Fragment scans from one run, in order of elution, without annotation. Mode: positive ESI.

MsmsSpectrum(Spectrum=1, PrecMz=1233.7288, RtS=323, mz=[138.0571, 144.0638, 168.0656, 186.0762, 204.0864, 205.0889, 366.1379, 367.1444, 368.1483, 544.4917], ab=[8, 15, 9, 45, 70, 9, 100, 22, 7, 12])

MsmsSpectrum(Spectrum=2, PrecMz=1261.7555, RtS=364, mz=[126.0536, 138.0538, 144.0647, 186.0759, 187.0802, 204.0863, 205.0891, 366.1389, 367.1404, 572.5241], ab=[5, 6, 6, 46, 7, 81, 6, 100, 19, 8])

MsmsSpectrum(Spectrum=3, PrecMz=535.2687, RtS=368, mz=[236.2393, 254.2412, 264.2710, 265.2613, 463.2866, 464.2859, 476.2575, 477.2609, 507.2747, 535.2689], ab=[5, 2, 7, 2, 6, 4, 5, 2, 6, 100])

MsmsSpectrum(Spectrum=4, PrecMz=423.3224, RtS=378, mz=[95.0895, 123.1167, 145.1011, 155.0121, 159.1216, 205.2002, 229.2002, 268.2947, 407.3740, 423.3218], ab=[7, 10, 6, 8, 6, 8, 7, 6, 8, 100])

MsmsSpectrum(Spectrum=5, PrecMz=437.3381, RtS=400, mz=[109.1008, 153.0538, 153.1472, 180.1028, 182.1503, 286.1674, 363.2262, 419.3463, 434.3666, 437.3384], ab=[4, 13, 4, 4, 4, 4, 5, 4, 4, 100])

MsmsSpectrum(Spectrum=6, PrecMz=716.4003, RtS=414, mz=[119.0852, 133.0642, 165.0891, 184.0729, 185.0315, 203.0930, 263.1152, 271.1313, 303.1823, 577.5120], ab=[100, 14, 7, 35, 15, 7, 12, 15, 18, 11])

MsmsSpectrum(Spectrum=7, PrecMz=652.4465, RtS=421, mz=[178.1231, 184.0729, 218.1544, 219.1570, 264.2681, 282.3172, 435.2994, 436.3042, 437.3063, 634.6456], ab=[4, 9, 100, 17, 10, 4, 72, 32, 6, 3])

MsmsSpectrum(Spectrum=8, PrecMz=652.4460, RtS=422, mz=[165.0927, 184.0736, 185.0780, 218.1536, 219.1577, 264.2693, 282.3197, 435.2999, 436.3032, 632.6339], ab=[8, 26, 8, 100, 21, 19, 7, 70, 40, 6])

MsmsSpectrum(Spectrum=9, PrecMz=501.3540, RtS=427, mz=[148.0448, 150.0273, 165.1585, 235.0534, 375.2870, 377.2932, 403.3132, 404.3234, 439.3530, 501.3554], ab=[8, 12, 7, 9, 76, 7, 16, 8, 13, 100])

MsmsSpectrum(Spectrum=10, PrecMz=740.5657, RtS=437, mz=[146.9806, 175.1275, 184.0752, 206.1427, 234.1718, 483.8130, 492.9932, 537.4747, 738.5164, 740.5643], ab=[8, 13, 24, 10, 9, 10, 11, 8, 13, 100])

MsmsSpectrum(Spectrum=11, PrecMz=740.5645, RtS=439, mz=[86.0947, 117.0897, 184.0731, 192.8187, 197.0978, 314.2805, 603.5188, 738.5118, 738.5505, 740.5668], ab=[9, 13, 34, 10, 9, 9, 10, 15, 15, 100])

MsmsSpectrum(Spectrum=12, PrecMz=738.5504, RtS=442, mz=[97.0304, 146.9813, 184.0255, 184.0732, 185.0740, 199.0285, 313.2784, 735.4752, 735.5652, 738.5461], ab=[7, 13, 10, 75, 11, 6, 7, 7, 9, 100])

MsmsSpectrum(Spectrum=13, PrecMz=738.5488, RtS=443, mz=[146.9878, 184.0735, 185.0758, 394.2263, 455.2721, 484.3240, 683.4856, 692.5847, 721.8260, 738.5486], ab=[5, 35, 10, 5, 5, 5, 6, 5, 5, 100])

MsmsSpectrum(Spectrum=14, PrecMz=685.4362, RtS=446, mz=[241.1095, 264.2686, 282.2792, 283.1870, 310.3145, 608.3751, 610.4000, 648.6465, 666.6324, 685.4360], ab=[7, 10, 6, 6, 6, 7, 9, 6, 6, 100])

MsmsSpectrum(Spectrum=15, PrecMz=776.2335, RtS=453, mz=[184.0733, 223.0643, 225.0438, 281.0503, 285.0107, 299.0618, 355.0677, 357.0686, 359.0298, 371.1012], ab=[36, 51, 25, 24, 26, 56, 100, 39, 56, 44])

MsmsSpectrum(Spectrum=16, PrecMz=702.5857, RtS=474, mz=[184.0435, 184.0724, 185.0748, 256.2490, 266.2807, 284.2950, 504.5032, 522.5212, 541.5161, 613.5621], ab=[12, 100, 11, 10, 14, 16, 14, 29, 12, 12])

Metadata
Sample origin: Mus musculus
Instrument: impact
Study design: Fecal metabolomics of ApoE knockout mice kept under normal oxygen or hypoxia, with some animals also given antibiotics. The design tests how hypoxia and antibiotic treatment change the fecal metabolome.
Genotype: ApoE knockout
Material: feces
Project: ApoE-Knockout Mice Hypoxia Antibiotics
Tags: Fecal, Mouse, Hypoxia
